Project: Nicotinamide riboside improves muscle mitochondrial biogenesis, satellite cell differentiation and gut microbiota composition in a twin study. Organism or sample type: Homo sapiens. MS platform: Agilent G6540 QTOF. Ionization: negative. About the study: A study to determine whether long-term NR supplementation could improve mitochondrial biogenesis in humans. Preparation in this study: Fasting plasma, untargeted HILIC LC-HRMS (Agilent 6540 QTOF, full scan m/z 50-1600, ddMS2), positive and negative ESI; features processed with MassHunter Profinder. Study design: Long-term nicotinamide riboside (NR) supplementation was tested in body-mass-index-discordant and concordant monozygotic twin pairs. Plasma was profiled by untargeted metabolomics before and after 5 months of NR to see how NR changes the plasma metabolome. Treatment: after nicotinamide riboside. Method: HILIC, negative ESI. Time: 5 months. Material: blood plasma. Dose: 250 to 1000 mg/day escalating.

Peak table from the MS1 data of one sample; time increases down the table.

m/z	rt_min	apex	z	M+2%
811.006	0.23	9.0e2	-	-
759.003	0.24	1.1e3	-	-
256.985	0.24	1.1e3	-	-
771.007	0.24	1.0e3	-	-
608.994	0.25	1.2e3	-	-
559.005	0.25	1.2e3	-	-
769.008	0.25	1.0e3	-	-
781.002	0.25	9.8e2	-	-
638.994	0.25	9.1e2	-	-
338.997	0.26	1.2e3	-	-
394.993	0.26	1.2e3	-	-
538.992	0.26	1.1e3	-	-
360.996	0.26	9.7e2	-	-
328.993	0.26	9.3e2	-	-
322.993	0.27	1.2e3	-	-
603.002	0.27	8.5e2	-	-
587.007	0.28	1.1e3	-	-
668.997	0.28	1.0e3	-	-
280.985	0.28	9.5e2	-	-
332.994	0.28	9.1e2	-	-
653.000	0.28	8.5e2	-	-
486.995	0.29	1.1e3	-	-
256.989	0.29	1.1e3	-	-
378.992	0.29	9.9e2	-	-
246.999	0.29	8.4e2	-	-
366.996	0.30	9.8e2	-	-
292.987	0.30	9.7e2	-	-
352.986	0.30	8.5e2	-	-
476.992	0.31	1.0e3	-	-
614.995	0.31	8.6e2	-	-
1019.012	0.31	8.5e2	-	-
352.996	0.32	9.4e2	-	-
651.009	0.32	8.7e2	-	-
536.998	0.33	1.2e3	-	-
578.994	0.33	9.9e2	-	-
688.994	0.33	9.8e2	-	-
250.991	0.33	9.7e2	-	-
402.992	0.33	9.7e2	-	-
288.996	0.33	9.6e2	-	-
711.000	0.33	8.7e2	-	-
721.006	0.33	8.7e2	-	-
865.011	0.33	8.1e2	-	-
770.998	0.33	7.9e2	-	-
859.012	0.33	7.8e2	-	-
226.993	0.34	1.2e3	-	-
881.007	0.34	7.9e2	-	-
644.995	0.35	9.1e2	-	-
796.999	0.35	8.4e2	-	-
642.995	0.35	8.0e2	-	-
454.992	0.36	1.2e3	-	-
462.993	0.36	8.6e2	-	-
1011.016	0.36	8.4e2	-	-
876.999	0.36	8.1e2	-	-
474.992	0.37	1.0e3	-	-
815.003	0.37	8.1e2	-	-
372.997	0.38	1.0e3	-	-
959.008	0.43	1.2e3	-	-
362.993	0.43	1.2e3	-	-
809.014	0.43	1.0e3	-	-
272.996	0.44	1.2e3	-	-
757.005	0.44	1.2e3	-	-
711.010	0.44	1.1e3	-	-
725.007	0.44	1.1e3	-	-
415.000	0.44	1.1e3	-	-
795.003	0.44	1.1e3	-	-
779.011	0.44	1.1e3	-	-
823.011	0.44	1.1e3	-	-
769.004	0.44	1.0e3	-	-
851.007	0.44	1.0e3	-	-
917.012	0.44	1.0e3	-	-
1009.008	0.44	9.6e2	-	-
811.010	0.44	9.3e2	-	-
911.011	0.44	9.0e2	-	-
991.008	0.44	8.8e2	-	-
913.010	0.44	8.4e2	-	-
864.999	0.44	8.4e2	-	-
240.991	0.45	1.2e3	-	-
853.009	0.45	1.2e3	-	-
589.000	0.45	1.2e3	-	-
348.996	0.45	1.2e3	-	-
238.996	0.45	1.2e3	-	-
723.005	0.45	1.2e3	-	-
755.003	0.45	1.1e3	-	-
735.000	0.45	1.1e3	-	-
132.868	0.45	1.1e3	-	-
751.007	0.45	1.1e3	-	-
767.003	0.45	1.0e3	-	-
329.000	0.45	1.0e3	-	-
739.009	0.45	1.0e3	-	-
771.008	0.45	9.7e2	-	-
943.010	0.45	9.7e2	-	-
893.010	0.45	9.6e2	-	-
847.009	0.45	9.6e2	-	-
815.011	0.45	9.2e2	-	-
987.007	0.45	9.1e2	-	-
895.007	0.45	8.9e2	-	-
989.013	0.45	7.8e2	-	-
731.001	0.46	1.2e3	-	-
899.016	0.46	1.2e3	-	-
657.000	0.46	1.2e3	-	-
296.996	0.46	1.2e3	-	-
793.014	0.46	1.2e3	-	-
719.006	0.46	1.2e3	-	-
703.006	0.46	1.2e3	-	-
270.999	0.46	1.2e3	-	-
689.003	0.46	1.1e3	-	-
717.005	0.46	1.1e3	-	-
827.012	0.46	1.1e3	-	-
298.998	0.46	1.1e3	-	-
889.008	0.46	1.1e3	-	-
248.997	0.46	1.0e3	-	-
781.004	0.46	1.0e3	-	-
875.007	0.46	1.0e3	-	-
849.006	0.46	1.0e3	-	-
901.004	0.46	1.0e3	-	-
873.007	0.46	9.9e2	-	-
965.009	0.46	9.7e2	-	-
209.003	0.46	9.4e2	-	-
837.014	0.46	9.4e2	-	-
247.000	0.46	8.9e2	-	-
953.008	0.46	8.6e2	-	-
909.007	0.46	8.5e2	-	-
933.006	0.46	8.4e2	-	-
1001.013	0.46	8.2e2	-	-
879.009	0.46	8.0e2	-	-
619.001	0.47	1.2e3	-	-
759.008	0.47	1.2e3	-	-
675.003	0.47	1.2e3	-	-
685.002	0.47	1.2e3	-	-
779.004	0.47	1.1e3	-	-
414.994	0.47	1.1e3	-	-
937.006	0.47	1.0e3	-	-
224.997	0.47	1.0e3	-	-
845.000	0.47	9.9e2	-	-
829.010	0.47	9.9e2	-	-
891.008	0.47	9.5e2	-	-
949.012	0.47	9.5e2	-	-
833.004	0.47	9.5e2	-	-
905.007	0.47	9.2e2	-	-
1063.012	0.47	8.9e2	-	-
997.007	0.47	8.8e2	-	-
897.006	0.47	8.7e2	-	-
931.006	0.47	8.6e2	-	-
923.010	0.47	8.4e2	-	-
863.013	0.47	8.2e2	-	-
1075.016	0.47	8.2e2	-	-
1039.014	0.47	7.9e2	-	-
607.002	0.48	1.2e3	-	-
212.995	0.48	1.2e3	-	-
721.010	0.48	1.2e3	-	-
679.002	0.48	1.2e3	-	-
839.007	0.48	1.0e3	-	-
929.011	0.48	1.0e3	-	-
859.009	0.48	1.0e3	-	-
883.008	0.48	9.9e2	-	-
206.989	0.48	8.3e2	-	-
1003.016	0.48	7.8e2	-	-
787.007	0.49	1.2e3	-	-
669.002	0.49	1.2e3	-	-
506.994	0.49	1.1e3	-	-
252.991	0.49	9.7e2	-	-
963.010	0.49	9.4e2	-	-
392.988	0.50	1.2e3	-	-
666.997	0.50	1.2e3	-	-
869.006	0.50	1.0e3	-	-
865.011	0.50	9.5e2	-	-
661.000	0.52	1.2e3	-	-
819.007	0.52	1.0e3	-	-
622.994	0.53	1.2e3	-	-
806.999	0.53	8.9e2	-	-
837.003	0.53	8.7e2	-	-
871.006	0.54	9.9e2	-	-
793.002	0.54	9.8e2	-	-
947.003	0.54	9.7e2	-	-
360.995	0.55	1.2e3	-	-
706.999	0.55	1.2e3	-	-
783.009	0.55	1.0e3	-	-
857.005	0.55	8.9e2	-	-
951.005	0.56	9.9e2	-	-
667.007	0.56	9.3e2	-	-
496.997	0.57	1.0e3	-	-
815.002	0.57	8.5e2	-	-
372.993	0.60	1.1e3	-	-
692.996	0.60	7.9e2	-	-
554.996	0.61	1.1e3	-	-
498.995	0.62	1.2e3	-	-
677.004	0.64	1.2e3	-	-
392.988	0.64	1.2e3	-	-
647.007	0.64	1.2e3	-	-
690.999	0.64	1.1e3	-	-
410.993	0.64	1.0e3	-	-
653.001	0.65	1.2e3	-	-
430.997	0.65	1.2e3	-	-
256.988	0.65	1.1e3	-	-
625.005	0.65	1.1e3	-	-
641.001	0.65	1.1e3	-	-
168.990	0.65	1.0e3	-	-
751.006	0.65	9.5e2	-	-
767.003	0.65	8.4e2	-	-
879.008	0.65	8.1e2	-	-
